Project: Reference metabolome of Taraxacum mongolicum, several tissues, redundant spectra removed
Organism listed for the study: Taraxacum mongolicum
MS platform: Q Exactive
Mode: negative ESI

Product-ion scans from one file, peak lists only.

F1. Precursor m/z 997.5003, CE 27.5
71.0125 0.185
75.0074 0.121
85.0282 0.066
89.0231 0.072
95.0126 0.026
99.0075 0.123
101.0232 0.087
113.0232 0.052
455.3516 0.046
523.3808 0.048
569.3846 0.084
613.3702 0.026
793.4395 0.054
997.5008 1.000

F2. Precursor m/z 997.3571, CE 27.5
215.1187 0.215
239.1188 0.246
257.1294 0.483
265.0977 0.213
267.1140 0.473
293.0931 0.399
295.1086 0.320
311.1044 0.208
759.2890 0.229
785.2699 0.285
835.3027 0.323
965.3307 1.000
966.3310 0.206
997.3574 0.339

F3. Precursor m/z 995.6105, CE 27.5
78.9577 0.262
140.0108 0.022
152.9949 0.044
171.0055 0.044
214.0479 0.030
279.2326 1.000
280.2361 0.054
476.2779 0.697
477.2814 0.051

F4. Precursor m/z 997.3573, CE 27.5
215.1185 0.128
239.1187 0.121
252.0895 0.119
257.1293 0.341
265.0983 0.109
267.1136 0.310
279.0770 0.102
293.0927 0.389
295.1087 0.300
537.2141 0.105
903.3293 0.187
921.3415 1.000
922.3488 0.135
997.3555 0.172

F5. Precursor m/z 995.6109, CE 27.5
78.9577 0.244
140.0108 0.057
152.9949 0.021
196.0372 0.105
214.0479 0.020
279.2326 1.000
280.2361 0.059
476.2780 0.890
477.2814 0.059

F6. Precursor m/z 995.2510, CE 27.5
71.0125 0.078
79.9560 0.030
85.0282 0.026
89.0230 0.061
96.9588 0.513
101.0231 0.065
113.0232 0.031
119.0339 0.028
241.0017 0.027
505.1382 1.000
506.1412 0.072

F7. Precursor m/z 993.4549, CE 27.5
71.0125 0.464
73.0282 0.331
83.0126 0.143
85.0282 0.129
89.0232 0.209
101.0232 0.609
113.0233 0.397
119.0338 0.127
137.0961 0.080
143.0340 0.084
149.0445 0.149
161.0446 0.258
221.0659 0.090
375.2021 1.000

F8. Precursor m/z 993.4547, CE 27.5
71.0125 1.000
73.0282 0.885
83.0126 0.374
85.0282 0.134
87.0075 0.198
89.0232 0.262
101.0232 0.910
113.0233 0.390
149.0446 0.175
161.0446 0.319
213.1490 0.633
323.0984 0.151
341.1088 0.534
537.2552 0.310

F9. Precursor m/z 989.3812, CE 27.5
71.0126 0.046
79.9561 0.048
85.0284 0.040
96.9589 1.000
251.0693 0.052
271.0948 0.058
335.0567 0.046
343.0856 0.091
487.1279 0.854
488.1323 0.053
509.1106 0.043
527.1203 0.315
639.1763 0.057
661.1568 0.455

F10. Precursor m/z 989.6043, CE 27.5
71.0125 0.095
89.0231 0.078
97.0646 0.054
101.0232 0.079
113.0233 0.034
143.0703 0.240
169.1588 0.034
235.0817 0.038
277.2171 0.313
295.2276 0.069
313.2382 1.000
314.2416 0.048
397.1348 0.419
415.1456 0.139

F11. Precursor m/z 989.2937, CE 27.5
101.0232 0.246
103.0025 0.543
135.0806 0.253
165.0551 0.239
171.0806 0.357
175.0392 0.592
185.0964 0.229
193.0500 0.264
213.0916 1.000
231.1022 0.759
253.0715 0.336
275.0924 0.627
293.1032 0.742
335.1136 0.771

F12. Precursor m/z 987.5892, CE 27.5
71.0125 0.201
89.0231 0.179
101.0231 0.161
113.0232 0.096
119.0338 0.057
125.0233 0.085
153.1275 0.085
157.0860 0.380
235.0819 0.100
277.2170 0.559
293.2121 0.063
311.2225 0.501
397.1346 1.000
415.1453 0.339

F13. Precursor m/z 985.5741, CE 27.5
71.0125 0.142
85.0283 0.094
89.0232 0.120
101.0232 0.110
113.0234 0.062
171.1018 0.148
183.1383 0.092
211.1334 0.092
277.2171 0.268
309.2068 0.084
327.2176 1.000
328.2209 0.064
397.1350 0.419
415.1458 0.142

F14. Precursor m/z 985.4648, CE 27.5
71.0125 0.212
73.0282 0.048
75.0074 0.072
85.0282 0.173
87.0075 0.077
89.0232 0.058
95.0126 0.040
99.0075 0.146
101.0231 0.075
113.0232 0.108
143.0338 0.046
631.3466 0.043
967.4559 0.050
985.4643 1.000

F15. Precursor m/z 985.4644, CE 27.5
71.0125 0.469
73.0281 0.098
75.0074 0.188
85.0282 0.368
87.0074 0.192
89.0231 0.151
99.0075 0.238
101.0232 0.197
113.0232 0.247
131.0338 0.102
143.0337 0.103
967.4540 1.000
968.4561 0.195
985.4642 0.619

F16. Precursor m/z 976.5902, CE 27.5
78.9578 0.310
96.9685 0.021
152.9949 0.430
171.0056 0.119
209.1180 0.020
227.0325 0.030
245.0429 0.558
253.2170 0.245
481.2572 1.000
482.2609 0.080

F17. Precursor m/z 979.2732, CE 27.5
71.0126 0.388
73.0282 0.399
83.0126 0.116
101.0233 0.241
113.0233 0.116
121.0285 1.000
135.0442 0.291
151.0392 0.186
163.0393 0.192
175.0392 0.293
179.0554 0.113
193.0499 0.139
223.0606 0.096
253.0717 0.151

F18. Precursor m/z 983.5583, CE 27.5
71.0125 0.086
89.0231 0.084
101.0233 0.069
119.0856 0.062
137.0961 0.111
171.1017 0.304
185.1175 0.092
273.1861 0.045
275.2014 0.209
291.1966 0.105
309.2069 1.000
310.2103 0.045
397.1349 0.346
415.1453 0.135

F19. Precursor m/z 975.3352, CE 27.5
71.0125 0.503
85.0282 0.204
89.0231 0.503
101.0232 0.425
107.0490 0.282
113.0232 0.309
119.0338 0.218
151.0391 0.996
161.0446 0.206
179.0552 1.000
217.0498 0.293
279.1444 0.336
321.1557 0.211
331.1032 0.134

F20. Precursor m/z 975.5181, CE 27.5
71.0126 0.137
75.0075 0.085
85.0282 0.081
89.0232 0.063
95.0127 0.029
99.0076 0.069
101.0232 0.071
113.0235 0.084
178.8835 0.030
795.4531 1.000
796.4585 0.194
817.4296 0.029
877.4540 0.030
915.4034 0.033

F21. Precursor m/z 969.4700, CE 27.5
71.0125 0.363
73.0282 0.073
75.0075 0.121
85.0282 0.313
87.0075 0.103
89.0232 0.128
95.0126 0.072
99.0076 0.159
101.0232 0.178
113.0233 0.193
131.0340 0.059
161.0448 0.061
221.0659 0.071
969.4696 1.000

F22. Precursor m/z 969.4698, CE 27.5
71.0126 0.304
73.0282 0.088
75.0075 0.138
85.0283 0.235
87.0075 0.107
89.0232 0.085
95.0127 0.058
99.0076 0.146
101.0233 0.127
113.0234 0.137
131.0340 0.060
143.0341 0.058
205.0712 0.051
969.4697 1.000

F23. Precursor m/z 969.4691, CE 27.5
71.0125 0.307
72.9918 0.047
73.0281 0.068
75.0074 0.154
85.0282 0.269
87.0075 0.129
89.0231 0.089
95.0125 0.056
99.0075 0.177
101.0232 0.117
113.0232 0.176
131.0340 0.061
143.0339 0.064
969.4692 1.000

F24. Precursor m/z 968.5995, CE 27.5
78.9577 0.058
110.9840 0.045
167.0106 0.025
185.0212 0.031
279.2327 1.000
280.2363 0.063
447.2515 0.441
448.2551 0.035

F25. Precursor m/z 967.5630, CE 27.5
71.0125 0.236
85.0282 0.055
87.0075 0.055
89.0231 0.208
101.0232 0.191
113.0233 0.107
119.0338 0.060
125.0234 0.082
165.1276 0.102
235.0818 0.097
277.2170 0.599
291.1965 0.314
397.1348 1.000
415.1456 0.320

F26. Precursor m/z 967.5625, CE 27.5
71.0125 0.078
89.0231 0.060
101.0233 0.064
113.0232 0.029
152.9947 0.030
195.1384 0.071
223.1334 0.057
255.2326 0.170
275.2013 0.062
293.2122 1.000
294.2157 0.051
397.1347 0.187
415.1450 0.097
483.2725 0.130

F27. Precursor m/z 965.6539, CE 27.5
96.9589 0.069
209.1177 0.039
225.1488 0.026
227.1284 0.220
269.1391 0.054
287.1498 1.000
288.1532 0.060

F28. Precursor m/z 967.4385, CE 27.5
71.0125 1.000
73.0282 0.597
83.0126 0.237
89.0231 0.636
101.0232 0.905
113.0233 0.485
119.0338 0.318
161.0446 0.245
166.0262 0.182
177.0185 0.252
179.0554 0.279
181.0497 0.189
205.1227 0.753
209.1178 0.367

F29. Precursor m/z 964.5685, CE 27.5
78.9578 0.055
110.9842 0.045
185.0213 0.041
277.2172 1.000
278.2206 0.066
445.2360 0.477
446.2392 0.035

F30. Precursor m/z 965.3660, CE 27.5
71.0125 0.166
73.0281 0.171
101.0232 0.150
111.0440 0.251
163.0753 0.093
165.0911 0.138
173.1327 0.104
207.1384 0.152
217.1228 0.479
231.1386 0.095
259.1339 0.091
261.1130 1.000
275.1288 0.373
303.1237 0.809
